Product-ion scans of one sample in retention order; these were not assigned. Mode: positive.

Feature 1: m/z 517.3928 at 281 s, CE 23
large [> 33 %]: 184.073,185.077 | medium [8–33 %]: 186.078,517.390 | small [≤ 8 %]: 74.923,285.112,390.315

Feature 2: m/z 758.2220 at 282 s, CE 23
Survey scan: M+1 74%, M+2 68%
large [> 33 %]: 299.062,355.070,359.028,415.037,429.089,503.107 | medium [8–33 %]: 149.045,167.056,221.085,239.095,281.050,295.103,758.224 | small [≤ 8 %]: 225.044,341.017,344.975,369.123,613.139

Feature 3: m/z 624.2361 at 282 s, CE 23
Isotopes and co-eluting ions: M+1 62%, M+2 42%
large [> 33 %]: 184.073,201.072,295.102,369.123 | medium [8–33 %]: 258.065,289.234,331.887

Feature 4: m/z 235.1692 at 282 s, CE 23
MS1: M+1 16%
large [> 33 %]: 235.169 | small [≤ 8 %]: 217.195

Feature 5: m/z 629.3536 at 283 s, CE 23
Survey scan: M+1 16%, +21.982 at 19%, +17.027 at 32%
large [> 33 %]: 133.085,184.073,283.821,403.393,562.293

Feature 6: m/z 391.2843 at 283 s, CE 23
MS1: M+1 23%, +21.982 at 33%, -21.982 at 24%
large [> 33 %]: 103.039,216.868,327.166,350.694,391.280

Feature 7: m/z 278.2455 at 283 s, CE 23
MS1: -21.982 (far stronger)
large [> 33 %]: 278.246 | medium [8–33 %]: 73.968,163.999,187.165,202.066,236.850,248.294

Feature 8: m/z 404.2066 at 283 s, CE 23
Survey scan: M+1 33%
large [> 33 %]: 53.907,168.975,206.224,228.743,351.078

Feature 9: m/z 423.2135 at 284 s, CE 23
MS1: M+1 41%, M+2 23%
large [> 33 %]: 423.214 | small [≤ 8 %]: 86.100,89.059,133.086,145.168,278.049

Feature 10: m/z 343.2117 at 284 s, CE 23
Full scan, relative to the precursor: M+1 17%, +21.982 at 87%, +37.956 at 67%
large [> 33 %]: 136.898,299.209

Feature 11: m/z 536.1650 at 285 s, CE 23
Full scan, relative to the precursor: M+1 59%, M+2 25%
large [> 33 %]: 184.073,299.062,415.037,503.106 | medium [8–33 %]: 56.940,84.040,96.885,128.948,159.858,281.052,344.689,418.370

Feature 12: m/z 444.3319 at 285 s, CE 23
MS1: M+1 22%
large [> 33 %]: 84.909,325.328

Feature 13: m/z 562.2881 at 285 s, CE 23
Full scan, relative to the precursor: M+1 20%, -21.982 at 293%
large [> 33 %]: 562.288 | small [≤ 8 %]: 296.950,318.390,409.332,494.910

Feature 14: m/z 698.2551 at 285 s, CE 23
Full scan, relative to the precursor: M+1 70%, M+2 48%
large [> 33 %]: 75.951,184.073,221.084,225.043,239.096,369.122,471.238,489.249,500.078,562.287

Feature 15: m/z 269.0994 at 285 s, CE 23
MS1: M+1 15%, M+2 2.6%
large [> 33 %]: 269.099

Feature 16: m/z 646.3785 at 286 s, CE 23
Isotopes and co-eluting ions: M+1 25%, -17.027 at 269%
large [> 33 %]: 184.073,466.239 | medium [8–33 %]: 267.333,492.079,594.620,642.861

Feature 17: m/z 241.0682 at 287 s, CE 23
large [> 33 %]: 74.905,112.986,216.237,225.000,228.221

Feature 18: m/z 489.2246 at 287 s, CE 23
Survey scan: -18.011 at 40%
large [> 33 %]: 489.225 | small [≤ 8 %]: 112.131,141.116,201.216,215.873,266.930,418.996

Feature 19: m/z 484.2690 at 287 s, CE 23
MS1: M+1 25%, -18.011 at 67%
large [> 33 %]: 484.275 | medium [8–33 %]: 78.068,89.060,122.991,330.899,467.356

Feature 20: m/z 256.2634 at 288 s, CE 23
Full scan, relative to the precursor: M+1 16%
large [> 33 %]: 256.263

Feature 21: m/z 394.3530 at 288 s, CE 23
large [> 33 %]: 62.969,127.124,186.180,298.324,305.225,394.349

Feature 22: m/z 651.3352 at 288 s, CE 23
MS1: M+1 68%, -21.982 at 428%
large [> 33 %]: 184.073,651.334 | small [≤ 8 %]: 104.107,118.962,156.144,185.077,218.117,326.949,423.492,531.688

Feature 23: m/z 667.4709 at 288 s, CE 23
large [> 33 %]: 184.073 | medium [8–33 %]: 667.469 | small [≤ 8 %]: 76.973,90.094,148.177,257.051,332.233,344.276,350.286

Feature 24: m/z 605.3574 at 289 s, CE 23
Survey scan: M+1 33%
large [> 33 %]: 537.368 | medium [8–33 %]: 104.107,162.811,267.113,322.206,526.865

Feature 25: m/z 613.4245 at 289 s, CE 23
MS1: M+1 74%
large [> 33 %]: 184.073,613.423 | medium [8–33 %]: 356.070,357.068,358.067 | small [≤ 8 %]: 76.058,92.056,96.041,103.092,118.997,119.058,166.122,171.935,280.332,553.174,605.529

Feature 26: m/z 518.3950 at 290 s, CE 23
large [> 33 %]: 377.305,518.395 | medium [8–33 %]: 104.107,184.073 | small [≤ 8 %]: 186.078,378.308,500.387

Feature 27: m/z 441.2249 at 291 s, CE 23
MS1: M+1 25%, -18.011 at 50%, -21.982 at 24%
large [> 33 %]: 441.224 | small [≤ 8 %]: 79.032,408.142

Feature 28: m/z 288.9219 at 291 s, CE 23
large [> 33 %]: 220.935 | medium [8–33 %]: 97.057,121.946,136.104

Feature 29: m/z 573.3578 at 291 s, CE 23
large [> 33 %]: 133.086,184.073,283.811,356.399,359.966

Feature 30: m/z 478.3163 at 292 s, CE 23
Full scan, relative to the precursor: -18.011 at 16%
large [> 33 %]: 66.886,97.015,146.981,157.919,207.892,345.672,370.717

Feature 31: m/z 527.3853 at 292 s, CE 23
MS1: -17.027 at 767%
large [> 33 %]: 184.073,527.384 | medium [8–33 %]: 85.912,104.107,220.929,307.144

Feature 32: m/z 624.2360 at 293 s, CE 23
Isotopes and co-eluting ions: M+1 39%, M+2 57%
large [> 33 %]: 80.948,92.102,108.031,184.074,185.077,239.096,295.103,357.159,563.207,578.255 | medium [8–33 %]: 150.897,191.052,196.826,224.087,227.070,320.821,344.050,391.122,487.576,505.762

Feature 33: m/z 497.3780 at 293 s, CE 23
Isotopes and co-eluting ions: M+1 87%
large [> 33 %]: 497.376 | small [≤ 8 %]: 86.096,91.095,96.067,151.927,193.976,298.085,388.424,405.360,438.305,440.747,474.257

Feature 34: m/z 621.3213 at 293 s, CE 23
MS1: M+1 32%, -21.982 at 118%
large [> 33 %]: 267.113,518.221,621.321 | medium [8–33 %]: 184.074 | small [≤ 8 %]: 104.107,275.716,275.934

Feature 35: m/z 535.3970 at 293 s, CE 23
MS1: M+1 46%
large [> 33 %]: 535.397 | small [≤ 8 %]: 104.107,184.073,221.859,233.033,282.771,299.061,326.153,356.200,371.165,386.706,415.040

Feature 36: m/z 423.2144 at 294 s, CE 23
large [> 33 %]: 423.214 | small [≤ 8 %]: 55.126,59.525,60.724,89.060,149.553,166.163

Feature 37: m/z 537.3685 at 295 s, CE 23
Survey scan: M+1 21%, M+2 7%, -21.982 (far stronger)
large [> 33 %]: 104.107,480.300 | medium [8–33 %]: 65.902,84.897,105.110,208.967,285.204,356.067,479.300,497.264

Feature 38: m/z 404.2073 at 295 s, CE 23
large [> 33 %]: 60.242,78.901,83.957,91.418,115.272,142.675,210.370,303.598

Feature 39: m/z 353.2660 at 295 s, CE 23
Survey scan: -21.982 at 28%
large [> 33 %]: 353.266 | small [≤ 8 %]: 54.690,59.859,71.201,80.751,156.208,163.973,182.430,211.433,322.426

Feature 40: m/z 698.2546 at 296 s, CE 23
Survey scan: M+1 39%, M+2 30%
large [> 33 %]: 104.121,104.126,110.976,140.995,184.074,211.126,221.084,239.095,295.104,369.121,399.735,426.650,446.733,549.155 | medium [8–33 %]: 202.022,339.201

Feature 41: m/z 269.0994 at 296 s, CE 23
large [> 33 %]: 269.099 | small [≤ 8 %]: 107.108,190.112

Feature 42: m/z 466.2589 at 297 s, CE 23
large [> 33 %]: 50.098,51.794,70.928,76.017,84.197,95.267,104.960,110.379

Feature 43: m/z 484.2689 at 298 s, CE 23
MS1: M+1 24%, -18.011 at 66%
large [> 33 %]: 484.275 | medium [8–33 %]: 67.975,89.060,168.183,177.067,321.156,429.264

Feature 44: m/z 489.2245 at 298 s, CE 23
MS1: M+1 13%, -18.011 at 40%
large [> 33 %]: 489.225 | small [≤ 8 %]: 54.984,202.066,224.221,245.845,266.957,418.997

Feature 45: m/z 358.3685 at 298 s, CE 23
large [> 33 %]: 358.368 | small [≤ 8 %]: 99.074,100.075,139.096,172.960,212.984,222.865,303.303

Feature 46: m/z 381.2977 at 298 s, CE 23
large [> 33 %]: 381.297 | small [≤ 8 %]: 59.925,154.953,172.842

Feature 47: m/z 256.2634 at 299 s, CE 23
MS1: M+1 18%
large [> 33 %]: 256.263

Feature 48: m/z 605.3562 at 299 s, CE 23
large [> 33 %]: 537.368,605.349 | medium [8–33 %]: 76.900,80.099,83.014,133.104,232.923,249.060,301.296,389.463,478.295

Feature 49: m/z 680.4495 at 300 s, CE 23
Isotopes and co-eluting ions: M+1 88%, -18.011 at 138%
large [> 33 %]: 184.073 | medium [8–33 %]: 80.948,103.096,256.146,278.153,495.404,526.422,648.420,653.957,676.882

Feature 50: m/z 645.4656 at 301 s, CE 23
large [> 33 %]: 139.817,159.196,177.113,221.138,262.035,341.132,432.717,500.138,581.302,613.302,639.177

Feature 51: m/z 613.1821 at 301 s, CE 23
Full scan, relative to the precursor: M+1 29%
large [> 33 %]: 184.073,202.066,355.070,356.071,357.069,358.068,613.187 | medium [8–33 %]: 77.896,139.839,184.098

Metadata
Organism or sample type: Homo sapiens
Instrument: Thermo Orbitrap Exploris 240
Study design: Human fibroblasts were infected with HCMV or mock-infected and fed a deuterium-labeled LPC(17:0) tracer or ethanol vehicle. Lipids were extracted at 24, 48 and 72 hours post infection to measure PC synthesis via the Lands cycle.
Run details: time: 72 hours post infection; material: cultured fibroblast cells; treatment: mock infection; strain: HFF-hTERT fibroblasts; sample source: Primary human fibroblast cells (HFF)
Dataset: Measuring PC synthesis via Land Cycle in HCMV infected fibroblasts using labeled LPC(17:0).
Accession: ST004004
